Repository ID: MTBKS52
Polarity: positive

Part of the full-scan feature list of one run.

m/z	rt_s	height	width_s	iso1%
385.801	1081	5.6e1	7	-
158.003	1081	1.1e1	6	-
110.524	1082	2.3e1	10	-
127.457	1082	1.7e1	6	-
208.932	1082	1.4e1	4	-
332.861	1082	9.7e0	3	-
386.814	1082	3.7e1	6	-
185.918	1082	3.2e1	4	-
117.942	1082	3.1e1	7	-
144.984	1082	2.6e1	7	-
375.759	1082	1.0e1	4	-
544.642	1082	6.1e0	5	-
122.970	1083	1.2e1	5	-
270.876	1083	1.1e1	5	-
335.862	1083	9.1e0	6	-
607.588	1083	8.9e0	4	-
689.562	1083	6.2e0	4	-
246.854	1083	4.6e1	5	-
109.027	1083	1.4e1	5	-
451.751	1083	1.2e1	4	-
131.935	1083	9.9e0	3	-
495.684	1083	9.6e0	5	-
185.913	1084	2.3e1	4	-
350.857	1084	2.3e1	4	-
140.959	1084	2.1e1	5	-
304.873	1084	1.8e1	6	-
136.464	1084	1.5e1	9	-
346.823	1084	9.7e0	5	-
129.958	1084	9.2e0	4	-
489.701	1084	9.1e0	3	-
574.605	1084	8.1e0	3	-
541.670	1084	6.2e0	4	-
305.856	1084	4.6e1	6	-
405.773	1084	1.2e1	4	-
149.956	1085	2.8e1	7	-
134.480	1085	2.2e1	3	-
261.894	1085	1.4e1	6	-
125.968	1085	1.2e1	5	-
174.447	1085	9.1e0	5	-
403.787	1085	6.1e0	3	-
453.752	1085	1.8e1	8	-
414.723	1086	4.9e1	12	-
185.955	1086	2.8e1	4	-
144.985	1086	2.3e1	3	-
406.772	1086	1.1e1	5	-
165.448	1087	5.0e1	16	-
287.878	1087	4.8e1	8	-
185.917	1087	2.2e1	4	-
260.893	1087	1.2e1	4	-
262.842	1087	1.2e1	4	-
127.964	1087	9.1e0	5	-
607.607	1087	9.1e0	7	-
287.332	1087	6.1e0	3	-
293.834	1088	4.9e1	13	-
275.879	1088	3.2e1	4	-
140.962	1088	1.7e1	5	-
560.621	1088	1.4e1	5	-
503.711	1088	1.2e1	4	-
174.449	1088	1.1e1	4	-
203.393	1088	1.0e1	4	-
300.893	1088	9.1e0	3	-
338.822	1088	5.2e1	3	-
531.607	1088	5.1e0	4	-
211.922	1089	1.0e1	6	-
456.723	1089	6.1e0	5	-
100.018	1089	6.1e0	8	-
102.018	1089	5.1e0	4	-
115.970	1090	4.7e1	4	-
241.881	1090	2.8e1	4	-
110.520	1090	1.1e1	4	-
423.767	1090	8.1e0	6	-
139.025	1090	6.1e0	7	-
235.944	1091	6.2e0	5	-
100.935	1091	5.1e0	2	-
144.937	1092	2.3e1	5	-
248.858	1092	1.3e1	4	-
131.940	1092	1.3e1	3	-
156.002	1092	1.0e1	2	-
217.852	1092	8.1e0	4	-
606.619	1092	5.1e0	3	-
110.523	1092	1.1e1	4	-
151.945	1092	6.1e0	5	-
145.937	1093	4.8e1	2	-
156.967	1093	2.4e1	6	-
299.826	1093	9.9e0	4	-
125.965	1093	8.1e0	4	-
100.511	1093	1.5e1	6	-
138.971	1093	1.1e1	4	-
287.880	1094	5.3e1	10	-
117.938	1094	3.0e1	4	-
308.831	1094	6.1e0	4	-
111.025	1094	3.6e1	4	-
171.997	1094	1.0e1	3	-
385.803	1095	1.7e1	3	-
101.511	1095	5.1e0	4	-
145.932	1096	4.2e1	8	-
234.941	1096	3.3e1	5	-
241.877	1096	2.9e1	9	-
126.972	1096	2.0e1	2	-
336.843	1096	1.7e1	7	-
217.843	1096	7.1e0	3	-
105.963	1096	6.1e0	7	-
144.933	1096	1.6e1	5	-
146.975	1097	8.0e0	5	-
165.985	1097	6.5e0	4	-
125.970	1097	8.3e0	4	-
111.021	1098	2.7e1	5	-
131.931	1098	1.6e1	4	-
146.937	1098	1.3e1	6	-
263.856	1098	3.4e1	7	-
264.865	1098	9.8e0	4	-
154.984	1099	5.4e1	5	-
115.967	1099	2.5e1	7	-
410.736	1099	1.3e1	6	-
439.757	1099	8.5e0	5	-
117.941	1100	3.2e1	7	-
137.957	1101	7.1e0	3	-
193.918	1102	5.1e1	9	-
101.971	1102	1.0e1	5	-
301.828	1102	5.1e0	5	-
142.966	1102	5.5e1	4	-
156.968	1102	1.6e1	5	-
108.967	1102	1.2e1	6	-
107.955	1103	1.2e1	9	-
186.956	1104	4.2e1	4	-
114.972	1104	3.2e1	6	-
146.943	1104	2.3e1	3	-
259.881	1104	1.5e1	5	-
129.961	1104	8.1e0	6	-
287.888	1104	1.7e1	5	-
145.936	1105	4.2e1	4	-
100.516	1105	1.0e1	4	-
195.910	1105	7.1e0	4	-
208.951	1105	5.1e0	5	-
100.509	1105	7.1e0	4	-
103.958	1105	5.1e0	7	-
142.964	1106	4.6e1	18	-
260.862	1106	1.1e1	4	-
193.921	1107	4.4e1	8	-
155.972	1107	5.1e0	5	-
186.954	1107	5.5e1	5	-
305.867	1108	7.1e0	4	-
184.978	1109	1.3e1	3	-
107.958	1109	1.7e1	4	-
293.838	1110	1.5e1	5	-
258.873	1110	5.5e1	5	-
186.951	1110	3.6e1	6	-
244.863	1110	8.4e0	5	-
261.856	1110	5.1e0	5	-
102.096	1111	5.1e0	3	-
159.968	1111	2.9e1	14	-
140.993	1112	1.2e1	5	-
334.845	1112	9.1e0	7	-
246.858	1113	3.7e1	9	-
146.938	1113	3.2e1	4	-
135.947	1113	2.2e1	8	-
412.751	1113	8.1e0	3	-
236.940	1113	8.1e0	4	-
163.939	1114	1.7e1	4	-
131.936	1114	7.1e0	4	-
246.853	1115	3.7e1	8	-
263.855	1115	2.5e1	7	-
115.966	1115	1.0e1	4	-
112.960	1116	1.7e1	4	-
303.876	1116	1.0e1	5	-
108.966	1117	5.7e0	5	-
145.935	1117	4.4e1	8	-
111.028	1117	1.0e1	4	-
139.028	1117	9.1e0	5	-
210.928	1117	6.9e0	6	-
310.825	1118	7.1e0	5	-
128.034	1119	7.1e0	4	-
182.976	1120	2.0e1	4	-
102.099	1120	6.1e0	7	-
195.914	1120	1.0e1	4	-
163.940	1121	1.8e1	4	-
116.950	1121	7.1e0	4	-
258.881	1122	3.6e1	4	-
114.966	1122	2.4e1	6	-
193.920	1122	2.3e1	7	-
126.969	1122	9.1e0	4	-
235.863	1122	9.1e0	4	-
263.859	1122	2.0e1	8	-
100.936	1123	2.5e1	21	-
156.959	1123	5.1e0	6	-
246.857	1124	2.6e1	7	-
107.957	1124	2.3e1	15	-
256.892	1124	5.7e0	5	-
102.015	1124	5.1e0	7	-
159.964	1125	1.6e1	5	-
111.030	1125	1.0e1	6	-
101.971	1125	9.1e0	6	-
140.960	1125	7.7e0	7	-
143.963	1126	3.9e1	8	-
126.959	1126	9.1e0	5	-
408.769	1127	1.4e1	3	-
146.940	1127	2.9e1	11	-
145.931	1128	3.6e1	5	-
128.955	1130	4.5e1	35	-
142.960	1130	3.0e1	8	-
145.935	1130	4.9e1	3	-
111.972	1130	1.0e1	6	-
170.897	1130	7.1e0	5	-
275.888	1130	6.1e0	2	-
415.738	1131	8.1e0	5	-
125.967	1131	7.5e0	4	-
241.874	1132	1.2e1	4	-
156.962	1132	7.9e0	4	-
143.961	1133	3.2e1	15	-
100.939	1133	2.7e1	9	-
114.965	1134	1.3e1	6	-
112.958	1134	8.8e0	9	-
184.983	1134	1.0e1	8	-
137.973	1135	6.1e0	8	-
261.859	1136	7.1e0	4	-
102.092	1136	5.1e0	3	-
275.882	1136	6.1e0	4	-
142.962	1137	2.5e1	5	-
111.032	1137	7.1e0	5	-
146.939	1137	2.6e1	11	-
105.963	1138	7.1e0	4	-
145.931	1138	4.3e1	7	-
338.827	1138	1.2e1	4	-
101.969	1138	7.6e0	5	-
263.854	1139	1.6e1	4	-
141.004	1139	7.1e0	8	-
116.952	1139	6.1e0	4	-
107.955	1139	2.4e1	5	-
453.750	1139	9.1e0	5	-
135.949	1141	4.4e1	33	-
235.870	1142	1.4e1	5	-
111.977	1142	6.1e0	3	-
100.937	1142	1.9e1	5	-
130.968	1143	3.8e1	4	-
139.023	1143	9.1e0	4	-
107.957	1143	2.4e1	12	-
275.888	1143	5.1e0	3	-
146.936	1144	2.4e1	13	-
195.906	1144	1.3e1	3	-
246.852	1144	1.4e1	7	-
108.956	1144	5.1e0	5	-
145.936	1145	4.3e1	7	-
156.961	1146	6.1e0	4	-
136.953	1146	5.1e0	3	-
163.941	1147	1.7e1	5	-
114.963	1147	1.7e1	4	-
408.762	1147	1.1e1	4	-
102.098	1147	7.1e0	4	-
195.910	1148	1.2e1	12	-
100.937	1149	2.2e1	21	-
182.964	1150	1.3e1	5	-
111.973	1150	6.1e0	7	-
143.962	1151	3.7e1	5	-
408.767	1151	9.4e0	5	-
146.941	1152	2.0e1	4	-
235.868	1152	9.1e0	5	-
139.966	1153	1.7e1	5	-
145.935	1154	4.5e1	6	-
159.960	1155	8.1e0	4	-
107.953	1156	2.0e1	10	-
414.714	1156	1.0e1	5	-
241.882	1156	9.1e0	4	-
453.747	1157	7.1e0	3	-
155.009	1157	5.1e0	5	-
143.964	1157	2.6e1	5	-
106.998	1158	5.1e0	4	-
140.961	1158	6.1e0	3	-
139.968	1159	1.8e1	4	-
147.048	1160	5.2e0	5	-
146.942	1160	2.5e1	9	-
193.920	1160	1.1e1	6	-
116.953	1160	9.0e0	5	-
102.132	1160	6.0e0	3	-
114.968	1161	1.3e1	11	-
142.962	1161	2.0e1	4	-
182.956	1161	8.1e0	3	-
112.965	1161	6.1e0	4	-
130.964	1162	2.8e1	6	-
163.943	1162	1.3e1	4	-
107.958	1162	1.9e1	4	-
236.927	1162	7.4e0	6	-
223.056	1165	7.6e0	3	-
111.972	1165	6.1e0	5	-
105.974	1166	7.0e0	5	-
